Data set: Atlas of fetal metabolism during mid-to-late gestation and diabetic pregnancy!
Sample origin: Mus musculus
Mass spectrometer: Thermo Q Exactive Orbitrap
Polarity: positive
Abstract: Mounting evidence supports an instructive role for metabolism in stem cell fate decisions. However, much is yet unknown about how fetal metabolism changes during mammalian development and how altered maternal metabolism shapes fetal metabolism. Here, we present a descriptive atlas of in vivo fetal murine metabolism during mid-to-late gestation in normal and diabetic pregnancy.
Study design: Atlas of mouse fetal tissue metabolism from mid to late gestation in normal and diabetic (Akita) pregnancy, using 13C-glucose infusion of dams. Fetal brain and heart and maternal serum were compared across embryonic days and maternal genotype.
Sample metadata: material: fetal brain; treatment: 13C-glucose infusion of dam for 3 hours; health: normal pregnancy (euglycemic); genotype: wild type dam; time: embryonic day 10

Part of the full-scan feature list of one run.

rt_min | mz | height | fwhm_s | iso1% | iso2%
5.34 | 512.1457 | 4.7e4 | 19 | - | -
5.34 | 450.0952 | 4.3e4 | 31 | - | -
5.34 | 439.1827 | 4.1e4 | 16 | - | -
5.34 | 483.0449 | 4.1e4 | 19 | - | -
5.34 | 134.1012 | 3.6e4 | 29 | - | -
5.34 | 167.0448 | 3.2e4 | 35 | - | -
5.34 | 605.0287 | 2.7e4 | 28 | - | -
5.34 | 231.0971 | 2.6e4 | 28 | - | -
5.34 | 461.1883 | 2.5e4 | 16 | - | -
5.34 | 425.0417 | 2.3e4 | 13 | - | -
5.34 | 316.9847 | 2.2e4 | 25 | - | -
5.34 | 400.0289 | 2.2e4 | 16 | - | -
5.34 | 241.0058 | 2.0e4 | 19 | - | -
5.34 | 135.0665 | 1.8e4 | 44 | - | -
5.34 | 154.0497 | 1.8e4 | 41 | - | -
5.34 | 187.1802 | 1.8e4 | 13 | - | -
5.34 | 415.2101 | 1.8e4 | 178 | - | -
5.34 | 244.1902 | 1.7e4 | 25 | - | -
5.34 | 526.0552 | 1.6e4 | 22 | - | -
5.34 | 275.1018 | 1.6e4 | 16 | - | -
5.34 | 317.1533 | 1.5e4 | 60 | - | -
5.34 | 229.1541 | 1.5e4 | 25 | - | -
5.34 | 358.2266 | 1.5e4 | 32 | - | -
5.34 | 99.0556 | 1.5e4 | 115 | - | -
5.34 | 224.1278 | 1.4e4 | 86 | - | -
5.39 | 431.0638 | 1.6e5 | 22 | - | -
5.39 | 444.1367 | 1.5e5 | 22 | 21 | -
5.39 | 816.2200 | 1.5e5 | 28 | 47 | 19
5.39 | 212.1115 | 1.3e5 | 28 | - | -
5.39 | 631.1091 | 1.3e5 | 22 | 17 | -
5.39 | 119.0704 | 1.2e5 | 25 | - | -
5.39 | 439.0530 | 1.0e5 | 22 | - | -
5.39 | 276.0836 | 8.3e4 | 19 | - | -
5.39 | 408.0867 | 7.3e4 | 22 | - | -
5.39 | 204.0864 | 6.5e4 | 38 | - | -
5.39 | 101.0601 | 6.1e4 | 25 | - | -
5.39 | 287.0148 | 6.0e4 | 22 | - | -
5.39 | 165.0309 | 5.7e4 | 22 | - | -
5.39 | 212.0733 | 5.4e4 | 25 | - | -
5.39 | 212.1163 | 5.1e4 | 38 | - | -
5.39 | 308.0904 | 4.6e4 | 38 | - | -
5.39 | 160.0602 | 4.6e4 | 22 | - | -
5.39 | 639.0894 | 4.2e4 | 22 | - | -
5.39 | 382.1996 | 4.1e4 | 123 | - | -
5.39 | 642.1508 | 4.0e4 | 25 | - | -
5.39 | 839.1326 | 3.9e4 | 16 | - | -
5.39 | 177.0754 | 3.9e4 | 19 | - | -
5.39 | 290.0992 | 3.4e4 | 13 | - | -
5.39 | 630.1120 | 3.3e4 | 19 | - | -
5.39 | 420.1246 | 3.1e4 | 22 | - | -
5.39 | 661.0768 | 3.0e4 | 19 | - | -
5.39 | 264.0601 | 2.9e4 | 22 | - | -
5.39 | 183.0415 | 2.9e4 | 22 | - | -
5.39 | 461.0339 | 2.8e4 | 25 | - | -
5.39 | 180.0864 | 2.6e4 | 28 | - | -
5.39 | 823.1543 | 2.4e4 | 13 | - | -
5.39 | 196.0802 | 2.3e4 | 57 | - | -
5.39 | 83.0496 | 2.1e4 | 16 | - | -
5.39 | 243.0784 | 2.0e4 | 19 | - | -
5.39 | 274.1046 | 2.0e4 | 16 | - | -
5.39 | 203.1023 | 2.0e4 | 34 | - | -
5.39 | 305.0253 | 1.9e4 | 22 | - | -
5.39 | 104.0990 | 1.9e4 | 54 | - | -
5.39 | 238.1069 | 1.7e4 | 31 | - | -
5.39 | 222.9981 | 1.6e4 | 19 | - | -
5.39 | 242.1575 | 1.6e4 | 29 | - | -
5.39 | 169.1333 | 1.6e4 | 47 | - | -
5.39 | 173.0806 | 1.6e4 | 63 | - | -
5.39 | 198.1235 | 1.5e4 | 67 | - | -
5.39 | 326.0110 | 1.4e4 | 34 | - | -
5.39 | 420.1964 | 1.4e4 | 22 | - | -
5.39 | 152.1278 | 1.3e4 | 54 | - | -
5.45 | 201.0832 | 1.6e5 | 22 | - | -
5.45 | 213.0939 | 1.2e5 | 47 | - | -
5.45 | 258.1191 | 1.2e5 | 28 | 19 | -
5.45 | 222.0968 | 9.2e4 | 31 | - | -
5.45 | 212.0537 | 6.6e4 | 34 | - | -
5.45 | 634.1668 | 6.0e4 | 22 | - | -
5.45 | 653.0905 | 4.9e4 | 28 | - | -
5.45 | 212.0783 | 4.8e4 | 51 | - | -
5.45 | 430.0672 | 4.3e4 | 19 | - | -
5.45 | 318.0722 | 4.2e4 | 16 | - | -
5.45 | 201.0711 | 3.8e4 | 16 | - | -
5.45 | 227.0482 | 3.0e4 | 13 | - | -
5.45 | 201.0370 | 3.0e4 | 19 | - | -
5.45 | 266.1229 | 2.9e4 | 35 | - | -
5.45 | 845.1395 | 2.8e4 | 22 | - | -
5.45 | 587.0176 | 2.7e4 | 28 | - | -
5.45 | 160.9663 | 2.6e4 | 22 | - | -
5.45 | 214.1189 | 2.6e4 | 19 | - | -
5.45 | 166.0973 | 2.1e4 | 125 | - | -
5.45 | 455.1795 | 1.9e4 | 22 | - | -
5.45 | 359.1838 | 1.9e4 | 22 | - | -
5.45 | 614.1794 | 1.8e4 | 54 | - | -
5.45 | 104.0429 | 1.8e4 | 187 | - | -
5.45 | 332.1845 | 1.8e4 | 48 | - | -
5.45 | 759.5700 | 1.5e4 | 16 | - | -
5.45 | 198.1122 | 1.4e4 | 63 | - | -
5.45 | 151.0963 | 1.3e4 | 25 | - | -
5.45 | 733.5540 | 1.3e4 | 31 | - | -
5.45 | 421.1996 | 1.3e4 | 22 | - | -
5.50 | 518.1753 | 1.4e5 | 16 | - | -
5.50 | 526.1607 | 1.3e5 | 19 | - | -
5.50 | 201.0188 | 1.2e5 | 19 | - | -
5.50 | 445.0601 | 1.1e5 | 34 | - | -
5.50 | 529.2179 | 9.9e4 | 19 | - | -
5.50 | 327.0071 | 6.9e4 | 47 | - | -
5.50 | 158.0446 | 3.0e4 | 22 | - | -
5.50 | 525.1642 | 2.8e4 | 13 | - | -
5.50 | 604.1382 | 2.8e4 | 16 | - | -
5.50 | 667.0862 | 2.6e4 | 25 | - | -
5.50 | 159.0650 | 2.0e4 | 25 | - | -
5.50 | 238.1279 | 2.0e4 | 44 | - | -
5.50 | 213.1593 | 1.8e4 | 35 | - | -
5.50 | 104.0594 | 1.7e4 | 57 | - | -
5.50 | 182.1021 | 1.6e4 | 19 | - | -
5.50 | 249.0300 | 1.4e4 | 19 | - | -
5.55 | 212.1053 | 1.6e5 | 57 | - | -
5.55 | 422.1040 | 1.4e5 | 19 | 19 | -
5.55 | 206.1385 | 1.0e5 | 25 | - | -
5.55 | 312.1645 | 6.7e4 | 19 | - | -
5.55 | 217.0677 | 4.8e4 | 35 | - | -
5.55 | 176.1279 | 4.7e4 | 60 | - | -
5.55 | 656.1471 | 4.5e4 | 34 | - | -
5.55 | 224.1124 | 4.0e4 | 25 | - | -
5.55 | 500.0807 | 3.9e4 | 16 | - | -
5.55 | 189.1125 | 3.8e4 | 41 | - | -
5.55 | 421.1075 | 3.5e4 | 19 | - | -
5.55 | 246.1332 | 3.2e4 | 54 | - | -
5.55 | 171.1008 | 2.5e4 | 38 | - | -
5.55 | 196.0966 | 2.0e4 | 22 | - | -
5.55 | 186.1487 | 1.9e4 | 41 | - | -
5.55 | 111.0208 | 1.9e4 | 16 | - | -
5.55 | 286.1139 | 1.4e4 | 19 | - | -
5.60 | 212.0864 | 1.6e5 | 53 | - | -
5.60 | 358.1058 | 9.3e4 | 19 | 20 | -
5.60 | 282.0826 | 8.4e4 | 22 | 18 | -
5.60 | 272.0888 | 7.3e4 | 16 | - | -
5.60 | 292.1498 | 4.4e4 | 16 | - | -
5.60 | 404.9842 | 2.9e4 | 44 | - | -
5.60 | 306.1904 | 2.8e4 | 16 | - | -
5.60 | 339.1754 | 2.6e4 | 16 | - | -
5.60 | 500.2957 | 2.3e4 | 16 | - | -
5.60 | 618.1809 | 2.3e4 | 82 | - | -
5.60 | 277.0848 | 2.2e4 | 16 | - | -
5.60 | 127.0502 | 2.2e4 | 25 | - | -
5.60 | 210.0429 | 1.9e4 | 19 | - | -
5.60 | 218.1134 | 1.7e4 | 28 | - | -
5.60 | 226.1069 | 1.4e4 | 31 | - | -
5.65 | 118.0729 | 1.6e5 | 22 | - | -
5.65 | 352.1705 | 1.1e5 | 16 | - | -
5.65 | 118.0821 | 1.1e5 | 28 | - | -
5.65 | 269.1350 | 9.9e4 | 16 | - | -
5.65 | 155.0101 | 7.6e4 | 22 | - | -
5.65 | 341.1732 | 7.3e4 | 19 | - | -
5.65 | 733.2531 | 6.7e4 | 22 | 52 | -
5.65 | 100.0396 | 6.4e4 | 22 | - | -
5.65 | 188.0915 | 6.3e4 | 22 | - | -
5.65 | 235.0920 | 6.1e4 | 22 | - | -
5.65 | 116.1434 | 3.9e4 | 28 | - | -
5.65 | 172.0366 | 3.8e4 | 19 | - | -
5.65 | 376.1164 | 2.9e4 | 25 | - | -
5.65 | 84.0813 | 2.3e4 | 19 | - | -
5.65 | 103.0505 | 2.1e4 | 22 | - | -
5.65 | 187.0711 | 2.0e4 | 38 | - | -
5.65 | 166.0721 | 2.0e4 | 16 | - | -
5.65 | 177.0864 | 1.7e4 | 31 | - | -
5.65 | 155.1064 | 1.1e4 | 16 | - | -
5.70 | 194.1020 | 1.4e5 | 38 | 10 | -
5.70 | 118.0501 | 1.3e5 | 22 | - | -
5.70 | 70.0655 | 8.7e4 | 13 | - | -
5.70 | 400.1140 | 4.7e4 | 25 | - | -
5.70 | 212.1082 | 4.2e4 | 73 | - | -
5.70 | 255.1194 | 3.8e4 | 12 | - | -
5.70 | 216.1227 | 2.6e4 | 28 | - | -
5.70 | 178.0352 | 1.2e4 | 13 | - | -
5.76 | 116.1024 | 1.5e5 | 10 | - | -
5.76 | 120.0836 | 5.7e4 | 10 | - | -
5.76 | 257.0737 | 4.5e4 | 28 | - | -
5.76 | 273.0477 | 2.1e4 | 25 | - | -
5.76 | 267.0580 | 2.1e4 | 22 | - | -
5.76 | 482.1539 | 1.9e4 | 22 | - | -
5.76 | 171.0889 | 1.9e4 | 38 | - | -
5.81 | 267.1193 | 1.5e5 | 16 | 14 | -
5.81 | 350.1546 | 4.8e4 | 16 | - | -
5.81 | 116.0951 | 3.4e4 | 16 | - | -
5.81 | 270.0731 | 3.1e4 | 16 | - | -
5.81 | 456.1027 | 2.4e4 | 22 | - | -
5.81 | 786.1607 | 2.0e4 | 19 | - | -
5.81 | 337.1595 | 1.8e4 | 16 | - | -
5.81 | 360.0783 | 1.8e4 | 13 | - | -
5.81 | 290.2682 | 1.7e4 | 178 | - | -
5.81 | 222.1082 | 1.5e4 | 13 | - | -
5.86 | 174.0383 | 4.3e4 | 25 | - | -
5.86 | 111.0555 | 4.0e4 | 316 | - | -
5.86 | 167.1541 | 2.3e4 | 22 | - | -
5.86 | 245.1491 | 1.9e4 | 22 | - | -
5.92 | 189.1230 | 1.5e5 | 29 | - | -
5.92 | 354.2013 | 1.2e5 | 29 | - | -
5.92 | 160.0342 | 7.9e4 | 25 | - | -
5.92 | 198.0885 | 4.8e4 | 42 | - | -
5.92 | 216.0860 | 3.0e4 | 19 | - | -
5.92 | 371.1213 | 2.5e4 | 19 | - | -
5.92 | 422.1576 | 1.9e4 | 32 | - | -
5.92 | 190.0122 | 1.3e4 | 16 | - | -
5.92 | 71.0732 | 1.2e4 | 13 | - | -
5.97 | 731.2381 | 1.3e5 | 25 | 47 | -
5.97 | 286.1754 | 7.4e4 | 32 | - | -
5.97 | 309.1468 | 6.2e4 | 25 | - | -
5.97 | 498.2791 | 3.8e4 | 25 | - | -
5.97 | 445.1637 | 3.5e4 | 78 | - | -
6.02 | 248.1235 | 1.1e5 | 22 | - | -
6.02 | 284.0980 | 7.2e4 | 29 | - | -
6.02 | 154.0263 | 4.9e4 | 22 | - | -
6.02 | 306.0799 | 3.4e4 | 16 | - | -
6.02 | 253.1152 | 2.8e4 | 19 | - | -
6.02 | 244.1286 | 2.8e4 | 25 | - | -
6.02 | 397.3411 | 2.1e4 | 16 | - | -
6.02 | 260.1963 | 2.0e4 | 25 | - | -
6.02 | 229.1543 | 1.8e4 | 26 | - | -
6.02 | 217.1178 | 1.7e4 | 16 | - | -
6.07 | 115.0504 | 1.5e5 | 25 | - | -
6.07 | 219.1334 | 8.6e4 | 35 | - | -
6.07 | 226.0446 | 6.5e4 | 25 | - | -
6.07 | 117.0592 | 6.4e4 | 22 | - | -
6.07 | 297.1438 | 4.8e4 | 16 | - | -
6.07 | 147.0439 | 3.7e4 | 22 | - | -
6.07 | 123.0441 | 3.3e4 | 29 | - | -
6.07 | 355.2045 | 2.8e4 | 22 | - | -
6.07 | 119.0491 | 2.7e4 | 19 | - | -
6.07 | 416.0270 | 2.5e4 | 48 | - | -
6.07 | 252.0479 | 1.7e4 | 25 | - | -
6.13 | 254.1229 | 1.4e5 | 22 | - | -
6.13 | 161.0917 | 8.7e4 | 29 | - | -
6.13 | 279.1003 | 5.3e4 | 22 | - | -
6.13 | 371.1119 | 4.6e4 | 26 | - | -
6.13 | 157.0970 | 4.5e4 | 58 | - | -
6.13 | 288.2021 | 3.5e4 | 29 | - | -
6.13 | 155.0425 | 3.2e4 | 19 | - | -
6.13 | 220.0366 | 2.1e4 | 13 | - | -
6.13 | 220.0925 | 2.1e4 | 22 | - | -
6.18 | 162.0969 | 1.6e5 | 22 | - | -
6.18 | 146.0809 | 1.3e5 | 26 | - | -
6.18 | 160.1885 | 7.0e4 | 33 | - | -
6.18 | 204.0628 | 6.0e4 | 26 | - | -
6.18 | 350.1006 | 5.1e4 | 19 | - | -
6.18 | 117.0776 | 5.0e4 | 38 | - | -
6.18 | 162.1570 | 3.0e4 | 19 | - | -
6.18 | 162.2223 | 2.8e4 | 16 | - | -
6.18 | 141.1133 | 2.4e4 | 204 | - | -
6.18 | 272.0792 | 2.1e4 | 19 | - | -
6.23 | 160.1261 | 1.2e5 | 26 | - | -
6.23 | 160.1547 | 7.0e4 | 29 | - | -
6.23 | 175.0576 | 4.0e4 | 19 | - | -
6.23 | 160.1068 | 3.7e4 | 19 | - | -
6.23 | 393.1678 | 3.6e4 | 29 | - | -
6.23 | 85.0282 | 2.7e4 | 16 | - | -
6.23 | 169.1222 | 2.4e4 | 36 | - | -
6.23 | 103.0391 | 1.4e4 | 19 | - | -
6.29 | 188.0348 | 8.3e4 | 19 | - | -
6.29 | 364.1162 | 6.9e4 | 23 | - | -
6.29 | 201.1230 | 6.9e4 | 23 | - | -
6.29 | 212.0641 | 3.7e4 | 38 | - | -
6.29 | 347.0940 | 3.7e4 | 19 | - | -
6.29 | 213.0633 | 3.6e4 | 16 | - | -
6.29 | 203.1022 | 3.3e4 | 29 | - | -
6.29 | 205.0856 | 2.5e4 | 59 | - | -
6.29 | 124.0969 | 2.4e4 | 69 | - | -
6.29 | 74.0970 | 2.3e4 | 48 | - | -
6.29 | 224.1853 | 2.2e4 | 268 | - | -
6.29 | 434.0377 | 1.8e4 | 52 | - | -
6.29 | 290.2683 | 1.6e4 | 62 | - | -
6.34 | 162.1436 | 8.9e4 | 19 | - | -
6.34 | 247.1284 | 5.8e4 | 26 | - | -
6.34 | 160.1042 | 4.9e4 | 19 | - | -
6.34 | 160.1242 | 4.7e4 | 23 | - | -
6.34 | 160.1102 | 4.2e4 | 33 | - | -
6.34 | 203.1387 | 3.7e4 | 29 | - | -
6.34 | 102.0917 | 3.6e4 | 81 | - | -
6.34 | 165.1133 | 3.0e4 | 262 | - | -
6.34 | 382.1994 | 2.8e4 | 53 | - | -
6.34 | 252.1437 | 2.6e4 | 167 | - | -
6.34 | 391.9598 | 2.6e4 | 30 | - | -
6.34 | 128.9535 | 2.5e4 | 13 | - | -
6.40 | 276.1953 | 8.9e4 | 264 | 20 | -
6.40 | 471.1610 | 4.6e4 | 20 | - | -
6.40 | 112.0758 | 2.0e4 | 33 | - | -
6.45 | 238.0917 | 1.5e5 | 30 | 13 | -
6.45 | 192.1228 | 8.4e4 | 20 | - | -
6.45 | 203.0524 | 7.4e4 | 23 | - | -
6.45 | 164.0665 | 6.5e4 | 72 | - | -
6.45 | 86.0605 | 5.8e4 | 72 | - | -
6.45 | 276.0473 | 5.7e4 | 26 | - | -
6.45 | 341.1548 | 5.3e4 | 23 | - | -
6.45 | 154.0442 | 3.7e4 | 177 | - | -
6.45 | 154.0496 | 3.6e4 | 17 | - | -
6.45 | 157.0858 | 3.4e4 | 16 | - | -
6.45 | 197.0783 | 3.3e4 | 13 | - | -
6.45 | 274.1756 | 3.2e4 | 56 | - | -
6.45 | 97.9917 | 2.9e4 | 39 | - | -
6.45 | 158.1175 | 2.6e4 | 46 | - | -
6.45 | 153.1384 | 2.6e4 | 20 | - | -
6.45 | 123.0553 | 2.4e4 | 43 | - | -
6.45 | 166.1073 | 2.3e4 | 43 | - | -
6.45 | 236.1496 | 2.2e4 | 13 | - | -
6.45 | 110.0351 | 2.0e4 | 16 | - | -
6.45 | 376.3412 | 1.9e4 | 40 | - | -
6.45 | 277.0885 | 1.8e4 | 20 | - | -
6.45 | 114.0551 | 1.8e4 | 53 | - | -
6.45 | 203.1834 | 1.8e4 | 46 | - | -
6.45 | 155.1543 | 1.5e4 | 16 | - | -
6.45 | 206.0665 | 1.5e4 | 46 | - | -
6.50 | 199.0364 | 1.3e5 | 20 | - | -
6.50 | 269.0392 | 7.4e4 | 16 | - | -
6.50 | 116.1436 | 4.5e4 | 20 | - | -
6.50 | 181.0079 | 4.3e4 | 20 | - | -
6.50 | 221.0181 | 3.7e4 | 20 | - | -
6.50 | 230.0420 | 2.6e4 | 16 | - | -
6.50 | 172.0965 | 2.5e4 | 43 | - | -
6.50 | 408.1427 | 2.4e4 | 17 | - | -
6.50 | 266.1229 | 2.1e4 | 23 | - | -
6.50 | 210.0760 | 1.9e4 | 33 | - | -
6.50 | 291.0209 | 1.8e4 | 13 | - | -
6.50 | 257.1685 | 1.5e4 | 43 | - | -
6.50 | 236.1124 | 1.4e4 | 23 | - | -
6.50 | 282.1177 | 1.2e4 | 30 | - | -
6.50 | 198.1122 | 1.1e4 | 30 | - | -
6.56 | 413.0964 | 1.3e5 | 20 | 14 | -
6.56 | 76.0399 | 1.0e5 | 56 | - | -
6.56 | 342.2014 | 4.6e4 | 30 | - | -
6.56 | 329.0409 | 3.4e4 | 20 | - | -
6.56 | 176.0915 | 3.1e4 | 43 | - | -
6.56 | 352.1007 | 3.0e4 | 26 | - | -
6.56 | 344.0894 | 2.0e4 | 23 | - | -
6.56 | 262.1284 | 2.0e4 | 20 | - | -
6.56 | 163.0712 | 1.5e4 | 17 | - | -
6.56 | 184.0602 | 1.5e4 | 23 | - | -
6.56 | 159.0763 | 1.5e4 | 40 | - | -
6.56 | 152.1279 | 1.4e4 | 33 | - | -
6.56 | 202.1071 | 1.2e4 | 30 | - | -
6.56 | 238.1797 | 9.1e3 | 26 | - | -
6.62 | 202.0711 | 6.9e4 | 30 | 25 | 18
6.62 | 259.0921 | 4.3e4 | 20 | - | -
6.62 | 212.1084 | 3.6e4 | 43 | - | -
6.62 | 435.0784 | 3.0e4 | 17 | - | -
6.62 | 275.1345 | 2.4e4 | 23 | - | -
6.62 | 212.1217 | 2.3e4 | 33 | - | -
6.62 | 89.0350 | 1.8e4 | 20 | - | -
6.62 | 151.1116 | 1.6e4 | 37 | - | -
6.62 | 118.0526 | 1.5e4 | 17 | - | -
6.62 | 223.0961 | 1.3e4 | 37 | - | -
6.62 | 180.1592 | 1.2e4 | 37 | - | -
6.62 | 128.0706 | 1.2e4 | 33 | - | -
6.67 | 212.0129 | 1.5e5 | 39 | - | -
6.67 | 286.1140 | 8.9e4 | 26 | 20 | -
6.67 | 289.0483 | 8.9e4 | 20 | - | -
6.67 | 204.0978 | 7.2e4 | 26 | - | -
6.67 | 322.1061 | 6.8e4 | 20 | - | -
6.67 | 220.1175 | 6.5e4 | 20 | - | -
6.67 | 292.0350 | 5.2e4 | 20 | - | -
6.67 | 203.0912 | 4.2e4 | 20 | - | -
6.67 | 225.0732 | 3.6e4 | 20 | - | -
6.67 | 332.0747 | 3.3e4 | 20 | - | -
6.67 | 244.1175 | 3.2e4 | 43 | - | -
6.67 | 307.0585 | 3.1e4 | 23 | - | -
6.67 | 185.0806 | 2.9e4 | 20 | - | -
6.67 | 167.0702 | 2.2e4 | 16 | - | -
6.67 | 222.0967 | 2.1e4 | 30 | - | -
6.67 | 247.0781 | 1.9e4 | 20 | - | -
6.67 | 183.0435 | 1.9e4 | 20 | - | -
6.67 | 218.1019 | 1.9e4 | 36 | - | -
6.67 | 187.1075 | 1.8e4 | 30 | - | -
6.67 | 198.0970 | 1.7e4 | 36 | - | -
6.67 | 186.1235 | 1.6e4 | 30 | - | -
6.67 | 400.1164 | 1.5e4 | 16 | - | -
6.67 | 198.0106 | 1.5e4 | 20 | - | -
6.67 | 139.0753 | 1.4e4 | 23 | - | -
6.67 | 182.0328 | 1.4e4 | 30 | - | -
6.67 | 234.1081 | 1.4e4 | 20 | - | -
6.67 | 226.1074 | 1.3e4 | 40 | - | -
6.67 | 173.1283 | 1.2e4 | 30 | - | -
6.67 | 262.1432 | 1.2e4 | 36 | - | -
6.67 | 330.1291 | 1.2e4 | 13 | - | -
6.67 | 186.1488 | 1.1e4 | 30 | - | -
6.67 | 128.0567 | 1.1e4 | 20 | - | -
6.67 | 151.0965 | 1.1e4 | 36 | - | -
6.67 | 270.1805 | 9.7e3 | 26 | - | -
6.73 | 711.0686 | 1.6e5 | 10 | - | -
6.73 | 183.0862 | 1.5e5 | 16 | - | -
6.73 | 715.0629 | 1.5e5 | 10 | - | -
6.73 | 212.0865 | 1.2e5 | 30 | - | -
6.73 | 229.1179 | 1.2e5 | 59 | 13 | -
6.73 | 212.0629 | 1.1e5 | 10 | - | -
6.73 | 717.0597 | 8.4e4 | 10 | - | -
6.73 | 384.1492 | 6.1e4 | 30 | - | -
6.73 | 200.1128 | 6.0e4 | 16 | - | -
6.73 | 313.9826 | 4.1e4 | 13 | - | -
6.73 | 318.9384 | 2.7e4 | 10 | - | -
6.73 | 194.0095 | 2.6e4 | 16 | - | -
6.73 | 574.0933 | 2.5e4 | 23 | - | -
